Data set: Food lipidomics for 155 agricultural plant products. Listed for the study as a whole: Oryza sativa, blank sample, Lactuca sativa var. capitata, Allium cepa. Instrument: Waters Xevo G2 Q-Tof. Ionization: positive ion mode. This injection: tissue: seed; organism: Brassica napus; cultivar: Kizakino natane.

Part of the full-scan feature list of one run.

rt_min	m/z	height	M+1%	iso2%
0.05	159.111	3.6e2	-	-
0.06	195.121	3.9e2	-	-
0.06	172.958	3.7e2	-	-
0.06	182.190	3.5e2	-	-
0.08	139.049	5.3e2	-	-
0.08	267.144	4.5e2	-	-
0.08	195.126	3.5e2	-	-
0.09	114.088	4.4e2	-	-
0.09	151.094	3.3e2	-	-
0.09	391.285	1.1e3	-	-
0.09	119.091	3.7e2	-	-
0.10	197.003	3.7e2	-	-
0.10	193.144	3.4e2	-	-
0.11	105.958	5.8e2	-	-
0.11	151.098	4.5e2	-	-
0.11	234.059	3.7e2	-	-
0.11	279.096	5.7e2	-	-
0.14	234.054	3.3e2	-	-
0.14	199.171	4.2e2	-	-
0.15	147.983	6.4e2	-	-
0.15	245.007	5.0e2	-	-
0.15	151.100	4.2e2	-	-
0.15	228.199	1.1e3	-	-
0.16	169.131	3.8e2	-	-
0.16	164.959	3.4e2	-	-
0.16	171.132	6.1e2	-	-
0.16	279.162	4.3e2	-	-
0.16	215.032	4.5e2	-	-
0.17	391.279	1.1e3	-	-
0.17	105.954	7.3e2	-	-
0.17	139.053	5.7e2	-	-
0.19	145.985	8.7e2	-	-
0.19	139.043	5.9e2	-	-
0.19	183.101	4.0e2	-	-
0.20	197.001	3.9e2	-	-
0.20	151.091	5.1e2	-	-
0.21	215.025	3.9e2	-	-
0.21	198.159	3.6e2	-	-
0.22	199.179	4.3e2	-	-
0.22	234.057	3.4e2	-	-
0.24	328.245	1.4e3	-	-
0.24	105.961	4.3e2	-	-
0.26	325.114	1.4e3	-	-
0.26	116.074	9.8e2	-	-
0.26	209.137	8.9e2	-	-
0.26	145.052	7.4e2	-	-
0.26	217.106	6.8e2	-	-
0.26	149.026	5.8e2	-	-
0.26	215.125	4.9e2	-	-
0.26	134.120	4.6e2	-	-
0.29	146.029	1.6e3	-	-
0.29	167.110	1.6e3	-	-
0.29	188.129	1.2e3	-	-
0.29	160.081	1.2e3	-	-
0.29	201.152	1.0e3	-	-
0.29	269.141	9.2e2	-	-
0.29	295.098	8.9e2	-	-
0.29	185.118	8.9e2	-	-
0.29	114.093	7.2e2	-	-
0.29	218.144	7.1e2	-	-
0.29	203.132	5.6e2	-	-
0.29	171.129	5.6e2	-	-
0.29	119.090	5.0e2	-	-
0.29	181.088	4.2e2	-	-
0.29	107.073	3.3e2	-	-
0.32	215.164	1.1e3	-	-
0.32	131.109	9.8e2	-	-
0.32	197.119	9.6e2	-	-
0.32	101.061	7.9e2	-	-
0.32	109.102	5.9e2	-	-
0.32	107.070	4.7e2	-	-
0.32	155.976	3.9e2	-	-
0.32	198.113	3.3e2	-	-
0.34	225.151	1.6e3	-	-
0.34	130.068	1.0e3	-	-
0.34	169.123	9.5e2	-	-
0.34	209.154	9.2e2	-	-
0.34	199.136	7.3e2	-	-
0.34	282.229	4.6e2	-	-
0.36	214.185	1.1e3	-	-
0.36	163.130	8.4e2	-	-
0.36	206.121	8.4e2	-	-
0.36	235.159	7.0e2	-	-
0.36	212.170	6.9e2	-	-
0.36	316.116	4.5e2	-	-
0.36	304.179	4.4e2	-	-
0.36	137.098	4.1e2	-	-
0.36	239.125	3.6e2	-	-
0.37	213.151	5.7e2	-	-
0.37	129.098	4.2e2	-	-
0.37	178.085	4.1e2	-	-
0.37	250.108	1.3e3	-	-
0.37	239.168	7.4e2	-	-
0.37	269.175	6.2e2	-	-
0.37	130.064	5.7e2	-	-
0.37	222.114	5.6e2	-	-
0.37	163.135	1.5e3	-	-
0.37	171.102	5.3e2	-	-
0.37	123.118	4.0e2	-	-
0.38	267.152	1.1e3	-	-
0.38	223.169	6.6e2	-	-
0.38	281.183	4.8e2	-	-
0.38	289.103	4.4e2	-	-
0.38	198.159	3.6e2	-	-
0.38	359.256	3.5e2	-	-
0.38	279.168	5.6e2	-	-
0.38	258.114	4.2e2	-	-
0.38	208.162	4.1e2	-	-
0.38	157.087	3.6e2	-	-
0.39	244.191	1.6e3	-	-
0.39	123.083	4.9e2	-	-
0.39	237.149	4.8e2	-	-
0.39	207.137	4.3e2	-	-
0.39	215.162	3.7e2	-	-
0.39	171.133	3.3e2	-	-
0.39	255.161	7.5e2	-	-
0.39	293.207	7.4e2	-	-
0.39	183.138	4.8e2	-	-
0.39	197.004	4.0e2	-	-
0.40	391.286	6.8e2	-	-
0.40	251.184	8.8e2	-	-
0.40	145.988	4.7e2	-	-
0.40	205.146	8.3e2	-	-
0.41	105.956	8.3e2	-	-
0.41	235.169	5.1e2	-	-
0.41	103.957	1.5e3	-	-
0.41	239.131	8.2e2	-	-
0.41	176.055	7.2e2	-	-
0.41	227.163	5.2e2	-	-
0.41	342.190	5.0e2	-	-
0.42	163.080	8.0e2	-	-
0.42	214.182	6.9e2	-	-
0.42	181.120	5.5e2	-	-
0.42	253.141	4.9e2	-	-
0.42	207.153	3.5e2	-	-
0.42	359.249	6.0e2	-	-
0.42	197.153	4.5e2	-	-
0.42	195.120	3.6e2	-	-
0.43	163.077	8.6e2	-	-
0.43	253.185	4.9e2	-	-
0.43	211.168	4.3e2	-	-
0.43	257.037	4.2e2	-	-
0.43	227.181	9.9e2	-	-
0.43	239.165	7.4e2	-	-
0.43	253.180	7.1e2	-	-
0.43	139.050	5.9e2	-	-
0.43	111.089	3.7e2	-	-
0.43	235.192	7.8e2	-	-
0.43	418.256	5.2e2	-	-
0.43	181.123	4.9e2	-	-
0.44	291.194	7.1e2	-	-
0.44	279.160	6.1e2	-	-
0.44	291.117	3.4e2	-	-
0.44	255.194	4.5e2	-	-
0.44	245.206	4.3e2	-	-
0.44	155.978	3.7e2	-	-
0.45	391.286	9.1e2	-	-
0.45	183.138	4.3e2	-	-
0.45	191.158	4.0e2	-	-
0.45	244.189	9.6e2	-	-
0.45	258.120	7.0e2	-	-
0.45	245.194	4.8e2	-	-
0.46	209.149	7.1e2	-	-
0.46	147.979	4.2e2	-	-
0.47	113.056	6.8e2	-	-
0.47	211.173	5.5e2	-	-
0.47	191.171	4.9e2	-	-
0.47	150.032	4.3e2	-	-
0.47	155.977	3.9e2	-	-
0.47	309.205	3.8e2	-	-
0.47	192.138	7.3e2	-	-
0.47	150.026	4.9e2	-	-
0.47	291.201	4.8e2	-	-
0.47	245.013	4.2e2	-	-
0.47	251.173	3.8e2	-	-
0.47	295.218	3.5e2	-	-
0.47	205.090	3.5e2	-	-
0.48	143.108	3.6e2	-	-
0.48	255.164	7.8e2	-	-
0.49	237.180	8.1e2	-	-
0.49	307.186	5.2e2	-	-
0.49	153.130	4.0e2	-	-
0.49	151.099	5.7e2	-	-
0.50	211.167	4.4e2	-	-
0.50	155.980	3.7e2	-	-
0.50	171.153	1.8e3	-	-
0.50	237.112	8.3e2	-	-
0.50	111.091	4.5e2	-	-
0.50	105.957	6.7e2	-	-
0.50	145.988	5.6e2	-	-
0.50	197.005	3.7e2	-	-
0.51	156.138	4.8e2	-	-
0.51	114.094	4.6e2	-	-
0.51	139.047	4.9e2	-	-
0.51	239.160	3.6e2	-	-
0.52	172.153	4.8e2	-	-
0.52	272.185	4.4e2	-	-
0.52	207.158	4.1e2	-	-
0.53	190.960	1.6e3	-	-
0.53	145.982	1.0e3	-	-
